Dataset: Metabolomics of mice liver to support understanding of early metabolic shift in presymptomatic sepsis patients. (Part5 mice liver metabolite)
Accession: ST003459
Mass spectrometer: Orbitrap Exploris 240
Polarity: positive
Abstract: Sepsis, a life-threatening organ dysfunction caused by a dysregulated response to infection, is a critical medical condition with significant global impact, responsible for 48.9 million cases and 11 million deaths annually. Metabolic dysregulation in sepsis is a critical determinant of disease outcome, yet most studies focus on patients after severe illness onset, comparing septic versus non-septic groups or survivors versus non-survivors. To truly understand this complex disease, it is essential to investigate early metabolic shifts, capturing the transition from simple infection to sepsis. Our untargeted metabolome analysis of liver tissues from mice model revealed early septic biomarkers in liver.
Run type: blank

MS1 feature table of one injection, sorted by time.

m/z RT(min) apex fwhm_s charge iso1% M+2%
327.201 14.54 5.2e4 7 - - -
684.203 14.55 6.7e4 43 - - -
148.097 14.55 5.9e4 11 - - -
308.279 14.55 5.3e4 9 - - -
255.158 14.57 9.0e4 171 - - -
207.159 14.57 6.8e4 5 - - -
143.107 14.57 6.2e4 15 - - -
256.300 14.57 5.4e4 6 - - -
88.022 14.58 6.8e4 20 - - -
334.308 14.59 1.1e5 14 - - -
579.361 14.59 7.6e4 18 - - -
448.350 14.59 6.9e4 32 - - -
215.126 14.59 6.6e4 4 - - -
93.070 14.59 6.4e4 5 - - -
203.107 14.59 5.9e4 6 - - -
267.158 14.59 5.5e4 5 - - -
85.101 14.60 8.1e4 9 - - -
135.969 14.60 6.5e4 26 - - -
719.703 14.61 8.7e4 8 - - -
257.248 14.61 6.5e4 15 - - -
155.047 14.61 5.6e4 22 - - -
185.154 14.61 5.4e4 11 - - -
402.358 14.61 5.3e4 6 - - -
557.348 14.62 9.0e4 62 - - -
119.086 14.62 7.6e4 4 - - -
163.075 14.62 6.8e4 28 - - -
133.959 14.62 6.4e4 22 - - -
148.973 14.62 5.5e4 3 - - -
154.123 14.62 5.4e4 7 - - -
142.086 14.62 4.8e4 5 - - -
139.075 14.63 8.2e4 17 - - -
595.372 14.63 7.1e4 7 - - -
233.175 14.63 6.6e4 25 - - -
452.395 14.63 5.9e4 10 - - -
415.211 14.64 8.0e4 10 - - -
328.012 14.64 5.9e4 8 - - -
67.054 14.64 5.7e4 7 - - -
549.507 14.65 6.4e4 23 - - -
811.604 14.66 6.9e4 30 - - -
88.087 14.66 4.7e4 6 - - -
366.373 14.67 7.2e4 12 - - -
532.710 14.67 6.6e4 4 - - -
518.812 14.67 6.3e4 14 - - -
511.327 14.69 7.5e4 18 - - -
282.204 14.69 6.9e4 7 - - -
213.112 14.69 6.0e4 5 - - -
672.410 14.69 4.6e4 7 - - -
804.490 14.70 1.0e5 9 - - -
192.008 14.70 7.4e4 7 - - -
565.855 14.71 8.9e4 20 - - -
152.969 14.71 6.2e4 8 - - -
269.174 14.71 5.3e4 7 - - -
610.184 14.71 4.8e4 7 - - -
337.272 14.72 6.7e4 15 - - -
431.778 14.72 6.2e4 4 - - -
535.335 14.74 8.1e4 6 - - -
70.073 14.74 6.9e4 20 - - -
148.097 14.74 6.4e4 7 - - -
848.514 14.74 5.2e4 7 - - -
168.102 14.75 7.9e4 14 - - -
361.222 14.75 7.6e4 19 - - -
343.296 14.75 7.2e4 20 - - -
207.159 14.75 6.8e4 19 - - -
402.358 14.75 6.7e4 7 - - -
143.107 14.75 6.6e4 9 - - -
158.118 14.75 6.0e4 10 - - -
184.133 14.75 5.7e4 4 - - -
308.279 14.75 5.7e4 5 - - -
502.839 14.75 5.6e4 9 - - -
521.829 14.76 7.8e4 18 - - -
609.881 14.76 6.7e4 9 - - -
246.863 14.76 6.7e4 8 - - -
233.175 14.76 6.6e4 14 - - -
320.920 14.77 5.9e4 10 - - -
380.301 14.78 7.0e4 7 - - -
496.421 14.78 6.6e4 7 - - -
119.085 14.78 6.1e4 7 - - -
129.048 14.79 5.8e4 10 - - -
694.496 14.81 6.9e4 5 - - -
190.988 14.81 6.0e4 7 - - -
315.253 14.81 5.8e4 5 - - -
269.174 14.81 5.1e4 5 - - -
134.996 14.81 5.1e4 4 - - -
573.358 14.82 6.9e4 9 - - -
148.977 14.82 5.8e4 5 - - -
268.227 14.82 4.9e4 7 - - -
412.379 14.83 2.4e5 9 1 34 -
225.185 14.83 7.5e4 31 - - -
213.185 14.83 6.7e4 14 - - -
716.437 14.83 6.3e4 7 - - -
422.311 14.83 5.5e4 11 - - -
365.303 14.84 7.0e4 18 - - -
691.350 14.84 6.3e4 6 - - -
177.956 14.85 6.9e4 17 - - -
503.799 14.85 6.1e4 6 - - -
156.102 14.85 5.6e4 10 - - -
760.463 14.86 6.8e4 14 - - -
114.055 14.87 5.7e4 9 - - -
237.148 14.87 5.4e4 7 - - -
394.352 14.88 6.4e4 7 - - -
267.268 14.89 6.8e4 9 - - -
628.194 14.90 2.6e5 8 - - -
242.211 14.90 6.9e4 5 - - -
601.374 14.90 6.8e4 15 - - -
489.314 14.90 6.6e4 6 - - -
700.427 14.90 6.6e4 4 - - -
502.840 14.90 4.9e4 4 - - -
305.245 14.91 7.0e4 5 - - -
551.345 14.91 4.7e4 5 - - -
106.086 14.93 5.9e4 6 - - -
440.267 14.93 5.7e4 7 - - -
196.126 14.96 6.5e4 9 - - -
